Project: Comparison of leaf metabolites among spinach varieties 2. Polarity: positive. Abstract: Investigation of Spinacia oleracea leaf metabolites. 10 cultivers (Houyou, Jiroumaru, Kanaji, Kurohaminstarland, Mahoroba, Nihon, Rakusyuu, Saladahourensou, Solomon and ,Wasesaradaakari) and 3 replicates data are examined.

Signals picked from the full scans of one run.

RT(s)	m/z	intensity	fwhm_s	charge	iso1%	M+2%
1925	1105.562	2.9e4	19	-	-	-
1925	368.536	2.7e4	7	-	-	-
1927	1005.073	1.8e4	12	-	-	-
1929	1004.821	3.5e4	23	-	-	-
1929	522.356	3.1e4	38	-	-	-
1929	803.857	2.6e4	5	-	-	-
1929	215.843	1.9e4	114	-	-	-
1931	394.878	4.4e4	9	-	-	-
1931	789.740	4.2e4	5	-	-	-
1931	502.567	3.6e4	9	-	-	-
1931	425.251	3.4e4	12	-	-	-
1931	921.355	3.3e4	9	-	-	-
1931	368.553	3.1e4	5	-	-	-
1931	460.687	2.9e4	9	-	-	-
1931	1003.819	2.1e4	29	-	-	-
1931	154.174	1.4e4	12	-	-	-
1932	1105.597	2.6e4	14	-	-	-
1934	691.013	3.9e4	9	-	-	-
1934	394.874	3.2e4	9	-	-	-
1934	394.869	2.0e4	9	-	-	-
1934	460.679	1.9e4	7	-	-	-
1934	539.612	1.4e4	12	-	-	-
1936	803.458	2.1e4	16	-	-	-
1936	541.616	1.7e4	36	-	-	-
1936	359.742	1.4e4	40	-	-	-
1936	376.033	1.3e4	37	-	-	-
1938	552.789	3.8e4	9	-	-	-
1938	425.226	3.3e4	7	-	-	-
1938	460.660	2.5e4	5	-	-	-
1938	368.532	2.0e4	22	-	-	-
1938	1139.649	1.9e4	31	-	-	-
1938	803.658	1.6e4	21	-	-	-
1940	394.855	3.9e4	10	-	-	-
1941	552.798	4.2e4	10	-	-	-
1944	522.356	3.2e4	19	-	-	-
1944	697.120	2.6e4	9	1	28	-
1944	394.866	2.5e4	24	-	-	-
1944	368.543	1.8e4	26	-	-	-
1946	1393.267	2.4e4	6	1	97	-
1946	381.036	2.1e4	27	-	-	-
1946	1004.309	1.7e4	16	-	-	-
1948	552.828	4.5e4	8	-	-	-
1948	789.744	4.0e4	6	-	-	-
1948	394.882	3.9e4	30	-	-	-
1949	921.354	2.7e4	11	-	-	-
1949	539.616	1.3e4	10	-	-	-
1954	691.012	4.5e4	13	-	-	-
1954	541.281	4.5e4	21	-	-	-
1954	789.723	3.3e4	18	-	-	-
1954	1381.970	2.9e4	8	-	-	-
1954	394.871	2.9e4	22	-	-	-
1954	502.560	2.6e4	22	-	-	-
1954	425.245	2.5e4	25	-	-	-
1954	460.681	2.5e4	22	-	-	-
1954	368.547	2.1e4	27	-	-	-
1954	378.030	1.4e4	13	-	-	-
1956	1105.592	2.6e4	8	-	-	-
1957	921.326	3.0e4	26	-	-	-
1957	460.669	1.9e4	10	-	-	-
1957	368.535	1.8e4	12	-	-	-
1957	359.727	1.5e4	57	-	-	-
1959	614.220	3.0e4	12	-	-	-
1959	539.602	2.5e4	44	-	-	-
1961	552.815	2.9e4	12	-	-	-
1961	345.512	1.6e4	18	-	-	-
1962	789.737	3.2e4	14	-	-	-
1962	179.867	1.3e4	58	-	-	-
1964	614.243	3.5e4	7	-	-	-
1964	425.255	2.3e4	14	-	-	-
1964	460.688	1.7e4	9	-	-	-
1966	631.333	3.4e4	9	1	35	-
1966	1381.957	2.9e4	36	-	-	-
1966	487.291	2.9e4	9	-	-	-
1968	1135.083	1.4e4	7	-	-	-
1970	690.989	4.2e4	12	-	-	-
1970	539.587	2.1e4	84	-	-	-
1970	368.535	1.9e4	9	-	-	-
1970	539.580	1.6e4	24	-	-	-
1970	266.233	1.4e4	41	-	-	-
1971	789.711	4.0e4	44	-	-	-
1971	425.239	2.9e4	38	-	-	-
1971	1105.574	2.8e4	12	-	-	-
1971	368.539	2.5e4	34	-	-	-
1971	359.734	2.3e4	121	-	-	-
1971	541.614	2.0e4	20	-	-	-
1973	394.864	3.6e4	20	-	-	-
1973	502.552	3.3e4	24	-	-	-
1975	614.203	4.2e4	10	-	-	-
1975	394.851	2.9e4	11	-	-	-
1975	381.036	1.7e4	65	-	-	-
1975	394.844	1.7e4	17	-	-	-
1976	236.185	3.0e4	31	-	-	-
1976	469.354	2.0e4	63	-	-	-
1978	921.356	2.6e4	10	-	-	-
1979	1381.914	4.2e4	16	-	-	-
1979	921.299	3.4e4	28	-	-	-
1979	551.352	2.1e4	19	2	65	-
1981	394.855	4.3e4	10	-	-	-
1981	502.541	3.8e4	20	-	-	-
1981	425.228	3.6e4	10	-	-	-
1981	460.661	3.1e4	23	-	-	-
1981	394.859	3.1e4	27	-	-	-
1981	179.869	1.9e4	150	-	-	-
1981	215.842	1.8e4	118	-	-	-
1981	345.499	1.7e4	5	-	-	-
1985	614.238	3.9e4	8	-	-	-
1985	552.814	3.0e4	15	-	-	-
1985	502.559	2.0e4	12	-	-	-
1986	691.008	4.0e4	8	-	-	-
1986	745.271	2.1e4	12	-	-	-
1986	179.869	1.6e4	164	-	-	-
1991	690.968	4.1e4	12	-	-	-
1991	614.197	4.1e4	12	-	-	-
1991	394.846	2.7e4	10	-	-	-
1991	425.218	2.4e4	7	-	-	-
1995	394.850	3.4e4	7	-	-	-
1995	1105.538	2.9e4	20	-	-	-
1995	368.530	2.8e4	19	-	-	-
1996	425.227	3.0e4	19	-	-	-
1998	215.843	1.7e4	119	-	-	-
1998	541.615	1.6e4	24	-	-	-
1998	345.501	1.4e4	16	-	-	-
2000	425.232	2.3e4	26	-	-	-
2000	469.354	2.0e4	26	-	-	-
2000	551.352	1.7e4	32	-	-	-
2003	614.226	4.2e4	22	-	-	-
2005	921.312	2.6e4	19	-	-	-
2007	502.549	2.7e4	14	-	-	-
2009	690.997	4.5e4	16	-	-	-
2012	690.967	4.1e4	10	-	-	-
2012	552.779	4.0e4	8	-	-	-
2012	502.528	2.8e4	8	-	-	-
2012	394.842	2.4e4	14	-	-	-
2012	711.135	1.6e4	10	-	-	-
2013	425.219	2.9e4	12	-	-	-
2013	460.653	2.5e4	12	-	-	-
2013	469.354	2.0e4	20	-	-	-
2013	368.526	1.9e4	21	-	-	-
2017	599.410	4.4e4	46	-	-	-
2017	394.867	3.2e4	41	-	-	-
2017	425.240	2.3e4	7	-	-	-
2017	368.541	2.3e4	22	-	-	-
2018	1381.927	2.6e4	26	-	-	-
2018	425.228	2.3e4	12	-	-	-
2018	614.234	1.3e4	24	-	-	-
2018	1104.700	1.3e4	26	-	-	-
2022	690.964	2.7e4	5	-	-	-
2022	614.192	2.6e4	7	-	-	-
2022	502.526	1.9e4	7	-	-	-
2024	551.352	2.2e4	12	-	-	-
2024	600.413	2.1e4	27	-	-	-
2024	359.735	2.1e4	196	-	-	-
2024	1125.681	1.7e4	25	-	-	-
2027	394.862	2.5e4	18	-	-	-
2027	266.233	1.3e4	34	-	-	-
2028	552.799	2.9e4	13	-	-	-
2028	460.668	1.9e4	18	-	-	-
2028	821.416	1.7e4	7	-	-	-
2028	378.030	1.5e4	11	-	-	-
2030	789.696	3.9e4	57	-	-	-
2030	502.538	3.2e4	42	-	-	-
2030	460.662	2.9e4	44	-	-	-
2030	361.092	2.8e4	8	-	-	-
2030	269.803	2.0e4	182	-	-	-
2032	394.853	4.0e4	37	-	-	-
2032	345.497	1.5e4	25	-	-	-
2033	691.010	2.5e4	13	-	-	-
2033	345.061	2.0e4	13	-	-	-
2035	691.001	4.3e4	17	-	-	-
2035	552.807	3.4e4	23	-	-	-
2035	921.321	2.7e4	10	-	-	-
2035	460.673	2.2e4	8	-	-	-
2037	469.354	2.4e4	37	-	-	-
2037	215.842	1.8e4	135	-	-	-
2037	600.414	1.4e4	30	-	-	-
2040	552.791	4.2e4	43	-	-	-
2040	425.226	3.0e4	47	-	-	-
2040	381.036	1.7e4	57	-	-	-
2042	913.479	3.2e4	7	-	-	-
2042	921.292	3.1e4	36	-	-	-
2042	368.524	1.6e4	29	-	-	-
2042	359.743	1.4e4	61	-	-	-
2043	614.195	3.7e4	21	-	-	-
2043	502.529	2.8e4	21	-	-	-
2043	1381.901	2.8e4	14	-	-	-
2043	425.216	2.1e4	14	-	-	-
2043	460.650	2.1e4	12	-	-	-
2047	789.682	3.9e4	19	-	-	-
2047	552.774	2.4e4	16	-	-	-
2047	690.964	2.3e4	19	-	-	-
2047	539.610	1.9e4	118	-	-	-
2047	541.611	1.5e4	61	-	-	-
2047	789.665	1.5e4	18	-	-	-
2051	460.666	2.4e4	33	-	-	-
2051	539.599	2.2e4	191	-	-	-
2051	551.352	1.9e4	68	2	61	-
2052	460.655	2.7e4	13	-	-	-
2052	345.501	1.4e4	35	-	-	-
2054	552.782	3.9e4	25	-	-	-
2054	394.847	3.4e4	40	-	-	-
2054	425.220	2.7e4	36	-	-	-
2056	394.859	3.4e4	42	-	-	-
2056	368.535	2.1e4	31	-	-	-
2056	325.179	1.3e4	29	-	-	-
2060	394.863	3.3e4	18	-	-	-
2060	425.236	3.1e4	31	-	-	-
2060	502.548	3.0e4	16	-	-	-
2060	460.670	2.6e4	36	-	-	-
2060	368.539	2.4e4	24	-	-	-
2063	921.310	2.6e4	56	-	-	-
2065	839.427	2.1e4	9	-	-	-
2067	614.219	4.5e4	14	-	-	-
2067	236.184	3.1e4	7	-	-	-
2069	711.156	3.5e4	13	-	-	-
2071	552.790	4.4e4	7	-	-	-
2071	789.688	3.8e4	7	-	-	-
2071	394.855	3.7e4	20	-	-	-
2071	502.538	3.1e4	11	-	-	-
2071	368.530	2.6e4	9	-	-	-
2072	611.288	2.6e4	93	-	-	-
2074	394.866	3.5e4	21	-	-	-
2074	460.674	2.5e4	20	-	-	-
2076	691.009	4.2e4	24	-	-	-
2076	552.816	2.9e4	13	-	-	-
2076	1105.588	2.7e4	11	-	-	-
2076	368.542	2.4e4	18	-	-	-
2076	425.248	1.7e4	11	-	-	-
2076	368.551	1.3e4	9	-	-	-
2080	614.243	3.1e4	13	-	-	-
2082	691.005	4.2e4	12	-	-	-
2082	425.241	2.8e4	25	-	-	-
2082	921.331	2.5e4	34	-	-	-
2082	368.544	2.2e4	14	-	-	-
2082	1097.716	1.4e4	7	-	-	-
2082	345.510	1.4e4	11	-	-	-
2083	789.713	3.0e4	12	-	-	-
2083	502.560	1.8e4	13	-	-	-
2085	681.145	2.6e4	12	1	34	-
2087	394.853	3.0e4	18	-	-	-
2087	425.227	3.0e4	10	-	-	-
2087	541.616	2.9e4	18	-	-	-
2087	502.535	2.8e4	16	-	-	-
2087	460.661	2.8e4	16	-	-	-
2087	368.532	2.3e4	7	-	-	-
2089	825.389	2.9e4	52	1	45	-
2090	1239.020	2.0e4	11	-	-	-
2090	539.578	1.5e4	97	-	-	-
2092	425.221	2.2e4	13	-	-	-
2092	460.656	2.2e4	20	-	-	-
2092	368.526	1.9e4	10	-	-	-
2094	394.843	3.8e4	7	-	-	-
2094	425.215	3.4e4	7	-	-	-
2094	460.648	3.1e4	5	-	-	-
2094	345.489	1.7e4	12	-	-	-
2094	381.036	1.6e4	21	-	-	-
2096	552.785	3.3e4	16	-	-	-
2096	789.682	3.1e4	16	-	-	-
2096	394.849	2.9e4	18	-	-	-
2096	359.737	2.2e4	135	-	-	-
2096	269.802	1.9e4	110	-	-	-
2096	378.030	1.3e4	15	-	-	-
2098	552.798	3.6e4	27	-	-	-
2098	812.421	1.5e4	18	-	-	-
2099	215.843	1.9e4	116	-	-	-
2099	179.869	1.6e4	159	-	-	-
2101	789.711	4.3e4	9	-	-	-
2101	382.030	1.3e4	41	-	-	-
2103	376.033	1.5e4	7	-	-	-
2105	614.246	4.5e4	11	-	-	-
2105	394.877	3.2e4	14	-	-	-
2105	425.252	3.1e4	16	-	-	-
2105	502.569	2.8e4	11	-	-	-
2107	691.025	4.2e4	9	-	-	-
2107	1105.609	2.5e4	27	-	-	-
2107	179.869	1.6e4	108	-	-	-
2110	552.814	3.5e4	23	-	-	-
2110	789.726	3.2e4	23	-	-	-
2110	394.872	2.8e4	14	-	-	-
2110	460.683	2.1e4	27	-	-	-
2110	490.293	1.8e4	9	-	-	-
2112	327.647	1.4e4	27	-	-	-
2114	425.243	3.2e4	22	-	-	-
2114	460.675	3.0e4	18	-	-	-
2114	236.184	2.6e4	32	-	-	-
2116	394.868	3.8e4	13	-	-	-
2116	502.556	3.2e4	14	-	-	-
2116	368.543	2.5e4	13	-	-	-
2116	359.739	2.0e4	47	-	-	-
2116	215.843	1.6e4	132	-	-	-
2116	345.511	1.4e4	25	-	-	-
2117	690.985	3.2e4	13	-	-	-
2117	359.743	1.4e4	27	-	-	-
2119	839.369	1.4e4	34	-	-	-
2121	614.247	3.5e4	11	-	-	-
2121	921.357	2.4e4	9	-	-	-
2121	425.246	2.1e4	13	-	-	-
2121	502.559	1.7e4	13	-	-	-
2121	617.420	1.6e4	9	-	-	-
2121	539.587	1.6e4	50	-	-	-
2121	691.036	1.4e4	16	-	-	-
2124	394.859	3.8e4	16	-	-	-
2124	269.804	2.0e4	77	-	-	-
2124	325.177	1.5e4	34	-	-	-
2126	1381.945	3.4e4	41	-	-	-
2126	812.418	2.6e4	61	-	-	-
2126	621.271	1.5e4	101	-	-	-
2128	502.544	3.7e4	21	-	-	-
2130	394.856	4.2e4	9	-	-	-
2130	345.499	1.6e4	25	-	-	-
2132	502.537	2.2e4	25	-	-	-
2133	690.974	4.2e4	14	-	-	-
2133	552.782	3.1e4	13	-	-	-
2133	394.850	3.1e4	7	-	-	-
2133	425.221	2.5e4	7	-	-	-
2135	789.701	4.1e4	23	-	-	-
2135	460.666	3.5e4	16	-	-	-
2135	368.535	2.8e4	36	-	-	-
2135	236.185	2.7e4	34	-	-	-
2135	345.504	2.2e4	18	-	-	-
2135	539.603	1.9e4	23	-	-	-
2135	215.843	1.8e4	74	-	-	-
2135	179.869	1.6e4	74	-	-	-
2137	551.854	1.7e4	32	-	-	-
2139	614.240	3.6e4	9	-	-	-
2139	266.233	1.3e4	14	-	-	-
2141	322.275	2.8e4	7	-	-	-
2141	266.233	1.8e4	11	-	-	-
2141	269.806	1.8e4	72	-	-	-
2142	381.036	1.8e4	48	-	-	-
2146	368.546	1.4e4	14	-	-	-
2148	508.340	1.9e4	29	-	-	-
2148	179.869	1.4e4	40	-	-	-
2149	789.692	3.5e4	9	-	-	-
2149	425.227	3.0e4	71	-	-	-
2149	215.844	1.8e4	43	-	-	-
2149	541.616	1.7e4	11	-	-	-
2149	154.174	1.5e4	94	-	-	-
2151	381.036	1.3e4	36	-	-	-
2151	179.870	1.3e4	38	-	-	-
2153	1092.063	3.1e4	13	2	170	-
2153	378.030	1.3e4	24	-	-	-
2155	425.240	3.0e4	30	-	-	-
2155	502.552	2.8e4	9	-	-	-
2155	1455.410	1.7e4	8	3	194	-
2157	394.865	3.2e4	30	-	-	-
2157	1092.815	3.0e4	13	-	-	-
2157	789.677	1.9e4	15	-	-	-
2157	327.645	1.6e4	35	-	-	-
2157	142.098	1.5e4	10	-	-	-
2159	789.716	3.8e4	15	-	-	-
2159	394.869	3.3e4	8	-	-	-
2159	460.676	2.8e4	19	-	-	-
2159	1091.811	1.8e4	11	-	-	-
2159	617.421	1.8e4	15	-	-	-
2161	552.807	4.2e4	26	-	-	-
2161	502.555	3.0e4	21	-	-	-
2161	694.380	2.6e4	11	1	54	-
2161	614.248	2.1e4	9	-	-	-
2161	225.797	1.8e4	7	-	-	-
2161	691.027	1.6e4	13	-	-	-
2161	552.822	1.6e4	11	-	-	-
2163	338.687	3.4e4	7	-	-	-
2163	1105.570	3.1e4	32	-	-	-
2163	368.537	2.3e4	37	-	-	-
2163	236.184	1.9e4	7	-	-	-
2163	715.329	1.4e4	13	-	-	-
2165	223.546	1.3e4	24	-	-	-
2166	394.850	4.1e4	11	-	-	-
2166	921.290	3.6e4	11	-	-	-
2166	502.532	3.4e4	9	-	-	-
2166	368.527	2.5e4	9	-	-	-
2166	690.949	2.1e4	24	-	-	-
2166	425.217	1.8e4	22	-	-	-
2166	552.771	1.7e4	9	-	-	-
2166	325.171	1.4e4	19	-	-	-
2168	266.233	4.0e4	19	-	-	-
2168	541.615	1.4e4	22	-	-	-
2170	249.207	2.6e4	15	-	-	-
2170	368.529	2.4e4	25	-	-	-
2170	539.609	1.9e4	15	-	-	-
2170	359.727	1.8e4	19	-	-	-
2170	345.499	1.4e4	23	-	-	-
2172	359.734	1.9e4	28	-	-	-
2172	215.845	1.5e4	19	-	-	-
2174	368.536	2.9e4	9	-	-	-
2174	269.802	1.8e4	28	-	-	-
2176	810.386	3.3e4	728	1	43	-
2176	539.599	1.9e4	40	-	-	-
2176	405.207	1.8e4	124	-	-	-
2176	378.031	1.5e4	11	-	-	-
2176	405.458	1.3e4	32	-	-	-
2178	552.775	3.9e4	12	-	-	-
2178	762.211	3.7e4	9	-	-	-
2178	394.841	3.4e4	8	-	-	-
2178	460.647	3.1e4	9	-	-	-
2178	764.207	2.8e4	13	-	-	-
2178	387.181	2.5e4	8	-	-	-
2178	368.520	2.1e4	11	-	-	-
2178	614.180	1.6e4	11	-	-	-
2178	179.868	1.4e4	28	-	-	-
